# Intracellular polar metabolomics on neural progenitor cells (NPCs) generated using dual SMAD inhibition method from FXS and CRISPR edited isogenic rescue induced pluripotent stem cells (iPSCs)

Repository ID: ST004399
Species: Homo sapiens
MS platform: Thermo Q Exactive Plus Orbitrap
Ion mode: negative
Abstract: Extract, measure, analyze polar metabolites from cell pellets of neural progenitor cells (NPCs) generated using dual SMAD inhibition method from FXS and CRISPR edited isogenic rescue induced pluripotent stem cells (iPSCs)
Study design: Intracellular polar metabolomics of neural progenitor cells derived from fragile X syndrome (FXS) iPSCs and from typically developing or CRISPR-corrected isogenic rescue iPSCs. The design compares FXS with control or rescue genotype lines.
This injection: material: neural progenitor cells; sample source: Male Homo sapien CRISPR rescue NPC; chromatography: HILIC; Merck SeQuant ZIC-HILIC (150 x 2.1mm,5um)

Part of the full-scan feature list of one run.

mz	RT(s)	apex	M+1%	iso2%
443.017	614	3.1e6	-	-
461.027	614	1.8e6	16	-
146.045	614	1.3e6	7	-
303.083	615	6.2e7	12	2
607.175	615	3.2e6	27	7
106.040	616	7.1e6	-	-
145.051	616	1.8e6	-	-
132.056	616	1.8e6	-	-
83.024	616	1.3e6	-	-
161.045	617	1.2e7	-	-
128.034	617	5.9e6	-	-
129.031	617	1.0e6	-	-
94.979	619	1.3e7	-	-
113.023	621	2.1e6	-	-
129.031	624	1.0e6	-	-
289.068	625	3.4e6	11	2
271.057	625	2.0e6	12	2
117.018	626	1.7e6	-	-
168.980	629	1.9e7	4	4
252.924	629	2.0e6	-	-
312.891	629	1.5e6	-	-
85.028	629	1.0e6	-	-
125.023	630	4.1e6	-	-
174.946	630	3.2e6	-	-
234.913	630	2.4e6	-	-
195.007	630	1.3e6	-	-
78.958	631	3.4e6	-	-
113.023	631	2.3e6	-	-
106.040	633	8.3e6	5	3
107.035	633	5.5e6	4	-
132.056	633	2.3e6	7	13
101.023	633	2.0e6	-	-
145.051	633	1.9e6	-	-
148.051	633	1.0e6	-	-
161.045	636	1.2e7	-	-
236.023	636	3.3e6	7	4
154.946	639	1.3e6	-	-
85.028	639	1.1e6	-	-
94.979	640	1.7e7	-	-
78.958	640	5.4e6	-	-
172.957	640	3.1e6	-	-
166.974	640	2.9e6	4	-
244.952	640	1.7e6	2	4
306.077	641	2.0e6	-	-
96.959	641	2.0e6	-	-
88.987	641	1.3e6	-	-
246.062	642	2.1e6	9	1
228.051	642	1.0e6	11	-
76.969	643	4.7e6	-	-
174.946	644	2.2e6	-	-
75.007	644	1.1e6	-	-
95.979	644	1.0e6	-	-
611.145	645	4.7e6	26	10
125.023	646	4.0e6	-	-
261.073	646	2.1e6	11	-
247.057	647	5.5e6	10	1
229.046	647	3.1e6	8	2
117.018	647	1.7e6	-	-
96.959	649	2.8e7	-	-
161.045	649	1.2e7	-	-
106.040	649	6.8e6	-	-
107.035	649	4.9e6	-	-
145.051	650	1.9e6	-	-
98.955	650	1.3e6	-	-
252.915	650	1.5e6	-	-
174.937	652	3.2e6	-	-
94.979	654	1.7e7	-	-
192.022	659	6.4e6	20	-
482.962	659	7.2e6	11	4
504.931	659	3.1e6	23	14
111.008	660	1.3e7	5	-
173.008	660	4.5e6	7	-
129.018	660	3.6e6	6	-
85.028	660	2.5e6	5	-
117.018	660	1.5e6	-	-
75.007	660	1.1e6	-	-
191.019	662	9.6e7	-	-
161.045	662	1.3e7	-	-
106.040	662	7.2e6	6	4
107.035	662	5.6e6	5	-
132.056	662	2.1e6	8	-
118.040	662	1.1e6	-	-
133.051	662	1.0e6	-	-
113.023	663	2.2e6	-	-
87.007	663	1.9e6	-	-
85.028	666	1.9e6	-	-
117.018	666	1.7e6	-	-
338.989	667	1.3e7	7	2
101.023	669	2.3e6	-	-
85.028	670	1.5e6	-	-
398.956	670	1.2e6	10	3
94.979	673	1.6e7	-	-
78.958	673	1.7e6	-	-
101.023	674	2.3e6	-	-
174.946	676	2.0e6	-	-
234.913	676	1.5e6	-	-
252.924	676	1.3e6	-	-
481.978	678	1.6e6	-	-
106.040	679	5.8e6	-	-
109.039	679	1.8e6	-	-
